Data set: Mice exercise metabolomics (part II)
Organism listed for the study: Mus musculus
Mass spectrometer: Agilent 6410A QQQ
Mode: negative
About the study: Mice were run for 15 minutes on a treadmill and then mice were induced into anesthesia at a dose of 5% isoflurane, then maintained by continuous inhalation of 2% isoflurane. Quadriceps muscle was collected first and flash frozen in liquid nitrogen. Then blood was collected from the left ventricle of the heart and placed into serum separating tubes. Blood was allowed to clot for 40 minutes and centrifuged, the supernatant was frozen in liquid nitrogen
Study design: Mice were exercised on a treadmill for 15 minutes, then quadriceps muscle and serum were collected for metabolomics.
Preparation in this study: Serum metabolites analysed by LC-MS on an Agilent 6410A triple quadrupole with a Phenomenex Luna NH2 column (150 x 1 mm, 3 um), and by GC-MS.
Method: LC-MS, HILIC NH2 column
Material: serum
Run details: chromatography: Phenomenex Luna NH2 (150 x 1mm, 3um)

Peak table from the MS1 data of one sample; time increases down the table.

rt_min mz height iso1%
2.71 844.948 7.6e2 -
2.71 259.924 7.0e2 -
2.71 880.023 6.9e2 -
2.73 444.977 1.4e3 -
2.73 281.250 8.3e2 -
2.73 234.924 7.2e2 -
2.73 855.977 6.7e2 -
2.75 199.804 1.3e3 -
2.75 336.899 1.2e3 -
2.75 305.083 1.1e3 -
2.75 365.031 1.1e3 -
2.76 794.953 1.3e3 -
2.76 311.912 6.6e2 -
2.78 744.954 1.2e3 -
2.78 314.908 1.1e3 -
2.78 259.921 7.9e2 -
2.80 265.150 1.2e3 -
2.81 280.985 1.4e3 -
2.83 694.959 1.3e3 -
2.85 274.050 1.3e3 -
2.85 644.960 1.3e3 -
2.85 329.092 8.1e2 -
2.85 177.040 7.1e2 -
2.86 194.988 8.5e2 -
2.86 580.968 7.8e2 -
2.88 330.976 1.5e3 -
2.88 257.926 9.9e2 -
2.88 209.935 9.8e2 -
2.88 1033.986 7.4e2 -
2.93 160.842 1.0e3 -
2.95 594.962 1.1e3 -
2.95 339.036 8.6e2 -
2.95 250.037 8.0e2 -
2.95 136.937 8.0e2 -
2.95 144.069 6.9e2 -
2.96 225.081 8.1e2 -
2.96 480.970 7.5e2 -
2.98 544.965 1.3e3 -
2.98 473.283 1.2e3 -
2.98 330.079 9.5e2 -
